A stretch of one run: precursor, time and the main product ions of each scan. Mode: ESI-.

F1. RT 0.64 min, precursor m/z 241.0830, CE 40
241.0828	72
203.0871	970
202.0788	999
201.0719	260
197.1547	53
59.0139	42

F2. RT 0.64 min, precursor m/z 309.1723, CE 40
309.1750	306
203.0872	913
202.0788	999
201.0717	318
179.1093	42
96.9601	192

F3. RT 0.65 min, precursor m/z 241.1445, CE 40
203.0868	953
202.0788	999
201.0709	240
197.1554	74
59.0140	47

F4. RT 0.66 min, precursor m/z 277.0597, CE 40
233.1550	61
205.1603	86
203.0872	999
202.0788	968
201.0719	278

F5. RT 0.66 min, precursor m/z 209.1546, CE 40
209.1547	779
203.0872	925
202.0788	999
201.0716	286
62.9643	74

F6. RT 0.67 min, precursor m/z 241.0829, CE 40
225.1765	54
225.1501	462
224.1661	62
203.0869	930
202.0788	999
201.0718	286
181.1596	254
78.9589	45

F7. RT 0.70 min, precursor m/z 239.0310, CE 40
239.0310	52
223.0283	456
203.0869	858
202.0788	999
201.0713	303
196.9796	112
133.0040	62
112.9883	156
105.0098	46
99.0092	83
96.9605	95
77.0148	80
65.0146	911
61.9885	70

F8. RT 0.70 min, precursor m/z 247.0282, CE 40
247.0282	528
203.0868	853
202.0788	830
201.0712	273
167.0714	999
122.0374	112
79.9576	143

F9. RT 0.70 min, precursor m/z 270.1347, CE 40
270.1365	82
203.0872	918
202.1027	53
202.0788	999
201.0718	273
139.0768	51
138.0692	52

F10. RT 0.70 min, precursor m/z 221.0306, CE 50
221.0318	69
203.0867	847
202.0788	999
201.0716	313
178.9838	88

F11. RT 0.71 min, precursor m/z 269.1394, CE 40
203.0869	884
202.1029	47
202.0788	999
201.0721	289
72.9931	274

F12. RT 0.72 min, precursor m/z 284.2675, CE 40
284.2677	628
203.0870	888
202.0788	999
201.0716	267

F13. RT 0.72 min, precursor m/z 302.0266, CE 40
203.0867	999
202.0788	960
201.0713	370
61.9883	46

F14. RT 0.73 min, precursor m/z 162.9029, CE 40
162.9035	999
135.0430	225
120.0312	127
116.9216	164
79.9577	125
66.0098	181

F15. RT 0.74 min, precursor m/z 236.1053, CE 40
236.1050	228
203.0865	906
202.0788	999
201.0713	354
192.1165	88
191.9838	46
177.0928	102
59.0139	563

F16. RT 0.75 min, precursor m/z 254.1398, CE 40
254.1407	101
210.1590	45
203.0871	787
202.0788	999
201.0718	249
197.0703	59
180.0670	173
167.0720	102

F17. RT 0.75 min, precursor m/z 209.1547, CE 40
209.1548	539
203.0869	889
202.0788	999
201.0717	269

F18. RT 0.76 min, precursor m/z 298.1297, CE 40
298.1295	279
203.0869	999
202.0788	995
201.0716	296
151.0764	57

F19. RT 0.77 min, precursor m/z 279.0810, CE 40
245.0926	70
236.9745	51
233.0953	65
203.0868	859
202.0788	999
201.1036	44
201.0715	344
164.0713	90

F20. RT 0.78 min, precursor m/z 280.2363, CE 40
280.2366	367
203.0868	999
202.0788	929
201.0714	266

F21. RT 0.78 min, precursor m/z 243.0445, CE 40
243.0444	118
203.0871	999
202.0788	972
201.0719	313
80.9653	687

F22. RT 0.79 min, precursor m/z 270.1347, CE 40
270.1354	72
203.0871	943
202.0788	999
201.0715	311

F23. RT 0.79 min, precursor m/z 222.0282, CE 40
222.0291	71
203.0873	999
202.0788	996
201.0713	340
162.0080	122
134.0127	87
93.0096	54
91.0307	45
79.0064	42

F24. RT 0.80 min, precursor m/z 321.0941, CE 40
321.0968	133
203.0870	999
202.0788	937
201.0714	332
148.0438	65
111.0207	59

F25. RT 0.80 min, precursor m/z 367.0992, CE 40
203.0870	978
202.1027	61
202.0788	999
201.0714	356
61.9884	270

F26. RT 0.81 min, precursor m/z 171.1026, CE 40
171.1027	999
59.0139	117

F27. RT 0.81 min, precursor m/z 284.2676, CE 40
284.2678	487
219.0831	48
203.0868	999
202.0788	984
201.0714	287

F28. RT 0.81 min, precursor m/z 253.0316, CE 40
209.1546	266
203.0865	952
202.0788	999
201.0721	206
111.0200	799

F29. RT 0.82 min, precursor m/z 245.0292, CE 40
203.0868	996
202.1029	55
202.0788	999
201.0707	361
111.0200	733

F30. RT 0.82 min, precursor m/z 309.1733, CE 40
309.1734	281
203.0869	904
202.0788	999
201.0723	282
96.9601	188

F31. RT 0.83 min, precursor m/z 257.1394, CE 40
239.1278	61
203.0868	999
202.0788	971
201.0714	288
195.1399	58
151.1132	125

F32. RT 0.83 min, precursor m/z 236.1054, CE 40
236.1054	146
203.0871	971
202.0788	999
201.0718	268
192.1153	51
191.9845	41
177.0929	75
59.0139	608

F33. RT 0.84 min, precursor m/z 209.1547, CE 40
209.1548	505
203.0869	999
202.0788	981
201.0718	351
57.9757	44

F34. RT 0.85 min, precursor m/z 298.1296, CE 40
298.1276	157
203.0870	864
202.0788	999
201.0721	232
151.0768	84

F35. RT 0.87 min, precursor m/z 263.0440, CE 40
203.0868	980
202.0788	999
201.0718	287

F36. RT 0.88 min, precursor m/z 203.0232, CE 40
203.0246	131
201.0713	461
184.7783	46
159.0335	59
59.0139	999

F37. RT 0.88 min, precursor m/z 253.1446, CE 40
209.1551	242
203.0872	945
202.0788	999
201.0717	310

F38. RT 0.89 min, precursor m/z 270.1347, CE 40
270.1357	110
203.0869	977
202.1028	58
202.0788	999
201.0709	293
139.0760	46
72.9934	45

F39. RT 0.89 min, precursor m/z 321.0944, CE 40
321.0947	156
203.0869	955
202.0788	999
201.0716	270
148.0444	90

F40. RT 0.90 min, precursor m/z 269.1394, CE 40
203.0870	936
202.0788	999
201.0713	343
72.9932	145

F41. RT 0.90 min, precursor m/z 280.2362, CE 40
280.2366	282
203.0869	847
202.0788	999
201.0713	304

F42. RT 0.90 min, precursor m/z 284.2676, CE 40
284.2675	475
203.0869	813
202.0788	999
201.0719	282

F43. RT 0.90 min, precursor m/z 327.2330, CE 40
327.2330	112
283.2422	57
203.0871	892
202.0788	999
201.0719	226
59.0139	52

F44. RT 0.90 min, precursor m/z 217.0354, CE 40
203.0869	664
202.0788	675
201.0714	193
174.9925	338
59.0138	999

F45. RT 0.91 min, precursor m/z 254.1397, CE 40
254.1396	149
210.1590	41
203.0867	999
202.0788	966
201.0714	267
180.0670	151
167.0716	119

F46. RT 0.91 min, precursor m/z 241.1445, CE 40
225.0263	59
203.0870	986
202.0788	999
201.0713	279
197.1552	99

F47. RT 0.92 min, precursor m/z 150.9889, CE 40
150.9889	999
121.9526	56
107.0506	108
73.9222	61

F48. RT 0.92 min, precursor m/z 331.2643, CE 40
331.2641	227
203.0870	999
202.0788	911
201.0714	312

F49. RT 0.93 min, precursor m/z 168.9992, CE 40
168.9998	132
152.9683	207
150.9889	999
76.9702	81

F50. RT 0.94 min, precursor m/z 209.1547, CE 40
209.1546	508
203.0869	987
202.1027	58
202.0788	999
201.0714	334
183.1758	48

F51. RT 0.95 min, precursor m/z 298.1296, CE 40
298.1302	190
254.1411	61
203.0871	999
202.0788	937
201.0718	313

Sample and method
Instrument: Thermo Orbitrap Exploris 120
This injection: run type: pooled QC; chromatography: HILIC; Premier ZHILIC column (2.1 × 100 mm, 1.7 μm); material: Colon
Project: In Vivo Metabolic Flux Analysis of Glycolysis and the Pentose Phosphate Pathway Using U-¹³C-Glucose Stable Isotope Tracing
Accession: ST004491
